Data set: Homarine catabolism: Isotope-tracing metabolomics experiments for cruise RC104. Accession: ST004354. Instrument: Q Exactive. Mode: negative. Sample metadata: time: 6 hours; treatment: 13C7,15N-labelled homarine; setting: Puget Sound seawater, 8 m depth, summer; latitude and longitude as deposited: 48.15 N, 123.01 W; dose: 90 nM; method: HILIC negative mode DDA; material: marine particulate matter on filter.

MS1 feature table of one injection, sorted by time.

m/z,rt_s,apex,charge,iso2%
61.001,764,1.2e5,-,-
133.984,770,1.7e5,-,-
107.035,789,2.8e5,1,-
145.051,789,1.2e5,-,-
75.993,797,2.2e5,-,-
61.001,801,1.2e5,-,-
145.051,801,1.1e5,-,-
103.002,813,1.4e5,-,-
165.018,816,3.2e5,1,-
214.081,838,1.3e5,-,-
140.964,839,1.6e5,-,-
90.970,846,1.1e6,-,-
214.081,846,1.3e5,-,-
148.961,849,2.4e5,-,-
145.051,851,1.3e5,-,-
61.987,869,2.9e6,-,-
98.965,870,3.6e5,-,-
118.941,871,6.2e5,-,-
157.015,872,1.5e5,-,-
96.941,873,9.6e5,-,-
96.974,874,2.9e5,-,-
91.021,874,1.3e5,-,-
96.952,876,2.0e6,-,-
97.047,876,3.0e5,-,-
218.893,876,1.8e5,-,-
61.998,876,1.4e5,-,-
62.996,877,5.2e6,-,-
106.040,877,2.3e6,-,-
107.035,877,7.8e5,-,-
98.965,877,5.6e5,-,-
109.039,877,4.7e5,-,-
176.997,877,3.3e5,-,-
97.206,877,3.3e5,-,-
132.056,877,3.0e5,-,-
145.051,877,2.7e5,-,-
61.115,877,1.7e5,-,-
92.024,877,1.5e5,-,-
61.017,878,6.0e5,-,-
61.036,878,2.1e5,-,-
96.975,879,6.0e5,-,-
61.000,879,4.3e5,-,-
137.940,879,3.1e5,-,-
96.946,879,1.8e5,-,-
205.159,879,1.3e5,-,-
216.896,880,1.7e6,-,-
96.941,880,1.1e6,-,-
96.977,880,8.6e5,-,-
232.874,880,3.6e5,-,-
218.894,880,2.2e5,-,-
198.927,880,1.7e5,-,-
194.225,880,1.3e5,-,-
96.908,881,1.3e6,-,-
216.909,881,1.3e6,-,-
97.206,881,1.0e6,-,-
96.712,881,1.0e6,-,-
213.074,881,2.7e5,-,-
95.951,881,1.9e5,-,-
75.007,881,1.8e5,-,-
218.905,881,1.8e5,-,-
97.965,881,1.5e5,-,-
294.890,881,1.5e5,-,-
96.953,882,2.8e6,-,-
96.976,882,1.1e6,-,-
61.996,882,6.6e5,-,-
96.974,882,5.0e5,-,-
96.944,882,5.0e5,-,-
96.870,882,4.4e5,-,-
97.048,882,3.7e5,-,-
61.036,882,2.1e5,-,-
100.954,882,1.8e5,-,-
390.862,882,1.4e5,-,-
332.838,882,1.4e5,-,-
80.964,882,1.4e5,-,-
195.926,883,1.5e6,-,-
96.713,883,9.8e5,-,-
198.918,883,2.7e5,-,-
138.970,883,1.6e5,-,-
428.809,883,1.5e5,-,-
96.959,884,7.1e8,1,5
314.864,884,4.0e6,1,18
79.956,884,1.9e6,-,-
176.916,884,1.3e6,-,-
292.895,884,1.2e6,-,-
412.831,884,5.8e5,-,-
435.920,884,3.8e5,-,-
505.855,884,2.0e5,-,-
61.115,884,1.7e5,-,-
194.927,885,9.8e7,1,9
61.995,885,6.6e6,-,-
97.958,885,5.6e6,-,-
61.987,885,2.9e6,-,-
330.842,885,7.0e5,-,-
97.207,885,4.5e5,-,-
84.008,885,2.5e5,-,-
414.828,885,1.7e5,-,-
97.009,885,8.3e5,-,-
61.001,885,6.4e5,-,-
96.945,885,4.9e5,-,-
217.897,886,3.2e5,-,-
314.877,886,3.1e5,-,-
